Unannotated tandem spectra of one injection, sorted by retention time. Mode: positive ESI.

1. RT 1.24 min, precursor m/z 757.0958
645.012 16
644.009 100
136.073 14

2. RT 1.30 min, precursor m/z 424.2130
329.136 17
312.128 8
311.128 40
283.133 11
234.065 38
217.063 7
216.054 100
199.049 9
198.044 80
170.050 8

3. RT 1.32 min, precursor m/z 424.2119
329.137 9
311.127 33
301.145 8
283.131 8
265.121 9
234.065 29
217.058 10
216.054 100
198.044 84
152.038 5

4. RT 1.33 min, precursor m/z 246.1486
206.070 4
188.061 9
170.047 13
160.081 20
152.037 13
151.076 32
142.069 14
136.073 100
133.064 5
114.091 5

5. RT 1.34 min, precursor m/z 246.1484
206.069 6
188.058 7
170.048 13
160.080 9
152.038 9
151.075 43
142.069 10
136.073 100
133.063 6

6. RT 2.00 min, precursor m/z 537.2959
491.293 14
330.143 11
329.139 70
313.132 9
312.130 16
311.128 100
301.145 13
283.131 14
265.122 16
249.159 20

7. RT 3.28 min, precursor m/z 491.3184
491.320 100
489.308 27
437.238 9

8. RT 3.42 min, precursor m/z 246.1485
246.147 54
237.144 100
228.135 51
224.142 18
210.132 20
206.128 10
201.128 18
192.118 8
167.096 11
96.081 12

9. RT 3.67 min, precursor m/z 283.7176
228.160 3
227.179 6
209.165 14
115.094 6
114.091 100
113.108 6
96.080 15
79.055 4

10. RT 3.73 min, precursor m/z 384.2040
384.206 100
177.110 20
133.085 16
89.059 17

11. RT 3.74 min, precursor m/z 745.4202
745.420 100
129.052 6

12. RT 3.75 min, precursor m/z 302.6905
302.689 100
295.678 8
294.689 8
294.187 23
293.686 91
285.182 22
276.178 30
272.182 6
267.172 6
262.172 15

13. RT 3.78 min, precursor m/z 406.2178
406.217 100
291.165 7
89.061 25

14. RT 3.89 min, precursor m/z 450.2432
450.242 100
447.736 8
447.235 8
425.721 5
177.115 3
133.086 12
89.060 7

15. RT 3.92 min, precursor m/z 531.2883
531.288 100
529.280 5
528.779 7
528.278 9
493.256 4
449.235 4
437.238 5
177.114 3
133.085 5

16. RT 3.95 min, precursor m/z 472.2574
472.258 100
470.255 7
469.251 5
144.077 10
133.086 8
89.058 5

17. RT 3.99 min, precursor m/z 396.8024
340.259 13
339.274 12
322.247 13
265.080 15
228.159 32
227.179 12
226.189 11
209.167 43
134.981 12
114.091 100

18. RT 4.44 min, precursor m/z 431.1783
431.178 100
425.160 1
288.067 1
287.063 12
185.115 4
142.948 1
124.937 14

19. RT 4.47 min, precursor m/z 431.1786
431.179 100
288.065 2
287.063 14
185.115 5
142.946 1
124.937 15

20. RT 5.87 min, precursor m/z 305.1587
305.156 28
303.309 100
302.307 27
285.298 17
284.296 9
108.090 5
106.088 8

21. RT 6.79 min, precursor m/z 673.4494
673.451 100
262.921 2
226.952 2
200.953 2

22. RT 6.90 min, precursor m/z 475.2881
475.288 100
473.346 5
227.200 18
133.086 3
80.950 2

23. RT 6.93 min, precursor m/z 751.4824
751.482 100

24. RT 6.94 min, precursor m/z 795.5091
795.508 100
663.427 2
227.201 1

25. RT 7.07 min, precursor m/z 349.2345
349.234 100
349.183 13

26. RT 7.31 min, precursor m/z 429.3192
429.319 100
312.299 3
311.295 15
158.964 1
90.976 1

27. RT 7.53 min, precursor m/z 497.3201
497.320 100
158.964 4
128.949 3
90.976 4

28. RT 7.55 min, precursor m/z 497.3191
497.320 100
437.191 4
226.951 6
158.963 3
120.985 3
90.976 4

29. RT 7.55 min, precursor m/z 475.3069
475.306 100
473.329 3
200.953 4
103.073 3

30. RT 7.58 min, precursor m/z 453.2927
453.292 100
453.227 2

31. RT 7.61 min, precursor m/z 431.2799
431.280 100
311.298 10
226.950 7
158.963 15
90.977 11

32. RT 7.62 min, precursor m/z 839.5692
839.571 100
362.925 1
226.949 3
216.921 1
200.959 1
158.964 1
90.973 1

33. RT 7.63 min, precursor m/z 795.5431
795.544 100

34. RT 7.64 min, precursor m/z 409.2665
409.268 100

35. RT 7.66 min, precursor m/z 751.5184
751.518 100

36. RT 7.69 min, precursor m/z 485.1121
485.113 100
265.077 4

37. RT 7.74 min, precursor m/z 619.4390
619.439 100
558.018 3
540.006 9
477.989 3
475.994 2
455.988 2
415.972 1
413.979 1
393.971 2
331.952 1

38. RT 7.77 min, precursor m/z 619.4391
619.439 100
558.015 14
540.007 42
477.989 16
475.992 10
455.988 8
415.971 6
413.977 5
393.971 11
331.957 4

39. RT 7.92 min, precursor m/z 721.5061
721.508 100
438.199 3
437.193 9
378.915 5
310.927 4
304.260 8
200.950 4
158.964 9

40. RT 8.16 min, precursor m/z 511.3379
511.333 100
256.266 5
113.146 5

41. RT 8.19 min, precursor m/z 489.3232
489.323 100
487.350 10
216.923 6
158.963 10
128.951 7
90.978 11
80.948 8

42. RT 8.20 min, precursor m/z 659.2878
659.287 100
657.356 2
226.946 4
200.951 6
158.965 6
128.954 2

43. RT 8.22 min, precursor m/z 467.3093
467.309 100

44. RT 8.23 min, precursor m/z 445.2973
445.296 100

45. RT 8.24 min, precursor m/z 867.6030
867.602 100
352.897 1
326.913 1
264.931 1
226.951 5
200.953 2

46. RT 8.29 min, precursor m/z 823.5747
823.575 100
301.215 2
226.951 2
158.961 1

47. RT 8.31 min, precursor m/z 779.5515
779.550 100
301.208 1

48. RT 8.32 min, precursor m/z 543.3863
543.385 100
540.539 7
311.295 5
200.953 47
64.979 5

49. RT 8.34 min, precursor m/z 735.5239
735.523 100
226.953 1
200.952 1

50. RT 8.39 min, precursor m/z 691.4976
691.498 100
352.913 1
226.952 7
218.918 2
216.923 5
158.966 3

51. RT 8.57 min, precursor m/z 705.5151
705.513 100
644.009 1
362.921 2
294.870 1
232.910 1
226.953 4
174.954 1
158.965 3
128.953 1

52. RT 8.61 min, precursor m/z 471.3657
471.367 100
200.951 11
90.979 4
80.947 3
64.975 4

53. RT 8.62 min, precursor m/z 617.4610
617.461 100
558.015 8
540.007 19
477.986 7
475.995 4
455.984 3
415.975 2
413.976 3
393.970 4
351.957 2

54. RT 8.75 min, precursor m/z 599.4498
599.448 100
597.436 2
596.599 2
336.929 2
312.325 3
311.295 2
226.953 2
200.950 17
158.964 2

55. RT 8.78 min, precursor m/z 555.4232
555.421 100
553.263 10
552.634 6
226.950 28
226.883 6
216.924 10
158.965 15
90.979 7
80.948 10

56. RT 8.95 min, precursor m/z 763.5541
763.555 100
420.880 2
352.899 2
228.962 1
226.953 8
218.928 1
216.922 6
200.953 2
158.963 2
90.976 1

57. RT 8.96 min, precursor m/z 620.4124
620.407 16
558.018 37
541.008 9
540.006 100
477.992 41
475.994 17
455.988 15
413.978 14
393.972 19
331.956 11

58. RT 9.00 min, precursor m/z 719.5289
719.528 100
378.916 17
320.864 7
310.927 21
310.835 9
252.878 7
242.844 6
200.952 17
184.890 6
174.951 7

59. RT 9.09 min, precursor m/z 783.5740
414.272 21
413.266 54
395.306 5
394.302 29
393.297 100
378.916 7
310.926 6
242.940 4
226.951 7
216.924 5

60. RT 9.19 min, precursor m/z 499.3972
499.397 100
252.875 4
226.952 18
184.887 7
158.964 26
90.977 14

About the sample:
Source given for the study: Marine Sediment
MS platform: impact
Material: marine reef sediment
Method: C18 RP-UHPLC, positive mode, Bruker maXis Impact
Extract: 50% methanol
Dataset: SEED Sediment Samples Dec 2018
Tags: Marine Sediment, Reef, Soil
Repository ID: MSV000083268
